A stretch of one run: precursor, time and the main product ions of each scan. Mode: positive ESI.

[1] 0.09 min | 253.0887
195.0359 45
193.0025 4
168.9836 17
132.9632 9
116.9681 45
108.9267 27
59.0611 100

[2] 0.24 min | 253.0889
195.0359 41
168.9835 19
150.9556 4
132.9625 8
126.9372 4
116.9680 49
108.9268 26
59.0611 100

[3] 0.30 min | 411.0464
220.9363 5
217.0176 100
205.2461 4
158.0162 4
98.9488 4
92.0254 5
92.0200 19
59.0611 18
51.0557 3

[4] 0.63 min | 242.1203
242.1200 100
198.0933 2
196.0778 3
138.9133 2
116.9860 4
106.0655 28
98.9756 12
55.9031 2

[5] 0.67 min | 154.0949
154.0961 100
137.1068 3
126.1593 2
126.1024 2
124.0995 5
116.9681 5
112.0953 3
111.0919 8
109.0768 2
98.9845 3
98.0967 4
96.0813 3
92.0215 9
81.0703 4

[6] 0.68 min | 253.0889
195.0359 43
168.9839 18
150.9555 4
132.9629 7
126.9373 4
116.9681 44
108.9267 25
59.0611 100

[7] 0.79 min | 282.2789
282.2779 100
252.2544 7
158.1708 6
133.0862 9
133.0193 6
95.0860 13
92.0203 9
89.0600 10
83.0863 12
81.0705 8
76.9408 6
69.0705 10
52.0166 6

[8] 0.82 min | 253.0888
195.0358 47
168.9836 18
132.9632 11
116.9680 46
108.9267 32
59.0611 100

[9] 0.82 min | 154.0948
154.0961 100
141.0649 3
137.1071 3
136.0864 3
124.0994 5
116.9679 9
112.0950 3
111.0918 8
98.0965 2
92.0225 4
73.0766 3

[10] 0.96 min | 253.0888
195.0359 43
168.9840 18
132.9632 9
126.9369 5
116.9681 39
108.9268 32
92.0215 4
59.0612 100

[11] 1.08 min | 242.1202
242.1199 100
198.0921 2
158.0128 2
134.9962 2
116.9860 9
106.0654 34
101.0584 2
98.9756 16
92.0251 3
92.0199 5
71.1030 2

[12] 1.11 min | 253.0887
195.0360 45
168.9837 20
132.9627 10
126.9369 6
116.9681 47
108.9268 32
92.0221 4
59.0611 100

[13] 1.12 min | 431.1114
313.0158 8
279.7148 7
237.0827 63
231.2322 7
215.2194 7
195.0358 100
133.8820 6
116.9680 99
108.9568 6
90.9770 16
85.0652 7
62.0618 8

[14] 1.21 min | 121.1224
93.0451 81
92.0193 17
62.9296 28
61.0292 22
60.0532 34
60.0452 96
59.0498 31
53.0030 100

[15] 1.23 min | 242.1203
242.1197 100
168.1834 2
116.9860 3
106.0653 33
98.9757 16
61.9196 2

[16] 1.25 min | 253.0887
195.0358 41
193.0034 4
168.9837 19
132.9629 10
116.9681 42
108.9267 29
59.0611 100

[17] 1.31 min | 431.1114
237.0815 51
226.9517 5
195.0357 67
125.1129 5
116.9681 100
92.0214 21
90.9771 5
88.8666 4
51.8959 4

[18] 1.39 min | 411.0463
217.0176 100
188.0430 3
92.0224 14
59.0611 15

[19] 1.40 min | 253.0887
195.0358 42
168.9838 15
132.9629 9
116.9680 51
108.9267 28
59.0611 100

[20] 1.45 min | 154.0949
154.0963 100
137.1069 4
124.0995 6
116.9682 6
112.0951 4
111.0917 8
109.0760 4
108.0818 4
98.0963 5
84.0811 4
63.8896 3
59.0166 3

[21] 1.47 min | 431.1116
237.0826 66
195.0359 90
134.9782 10
116.9680 100

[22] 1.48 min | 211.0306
170.0661 3
165.0603 9
151.0354 5
147.0499 37
146.0296 13
128.0192 100
123.0135 4
110.0088 31
108.9267 10
105.0035 43
100.0246 16
88.9529 3
86.9931 52
82.0143 10
68.9828 12

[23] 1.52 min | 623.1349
623.1329 28
349.1725 14
332.0468 4
331.0443 100
305.0654 13
287.0546 44
269.0439 12
261.1176 4
261.0756 4
251.0321 4
243.0646 16
225.0541 21
217.0904 4
199.0748 6
181.0647 6
56.9654 4

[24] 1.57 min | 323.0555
264.9880 14
254.8242 5
239.0088 7
207.0500 15
207.0141 43
206.8932 10
205.0923 8
196.8652 9
191.0402 9
162.1120 17
150.0135 8
138.9064 6
112.8960 8
96.9222 11
80.9484 100

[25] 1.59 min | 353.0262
353.0268 100
309.0350 12
265.0460 8
239.0667 3
226.9507 16
216.9223 24
184.0940 14
177.0607 9
167.9940 9
165.9784 8
158.9636 17
156.0416 38
125.0207 6
98.9193 24
96.9576 14
96.9221 23
90.9770 72
80.9483 95

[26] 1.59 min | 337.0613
337.0604 38
279.0553 4
265.0632 6
219.0823 4
204.0239 7
141.0714 8
140.0679 100
132.0029 4
82.9453 9
80.9483 12
74.0970 8

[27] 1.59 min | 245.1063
228.0795 5
204.0563 5
203.0524 64
191.9635 3
185.9602 4
184.0907 51
177.0608 11
125.0213 11
120.0035 12
116.8910 12
113.1078 3
112.8959 54
108.9489 31
104.9926 48
84.9117 20
80.9484 100

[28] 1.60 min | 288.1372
202.1004 3
201.0938 3
169.9855 10
114.8931 45
112.8958 100
104.9926 5
100.0758 4
98.9192 5
96.9221 16
90.9770 9
80.9483 26

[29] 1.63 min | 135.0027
135.0027 100
92.0206 4
91.0546 3
71.0690 3
62.9825 20

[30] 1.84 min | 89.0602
89.0603 89
72.0814 47
72.0451 100
70.0657 83
67.0146 10

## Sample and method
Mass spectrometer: Q-Exactive MS
Study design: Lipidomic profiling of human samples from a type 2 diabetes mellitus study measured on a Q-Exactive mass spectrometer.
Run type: pooled QC
Dataset: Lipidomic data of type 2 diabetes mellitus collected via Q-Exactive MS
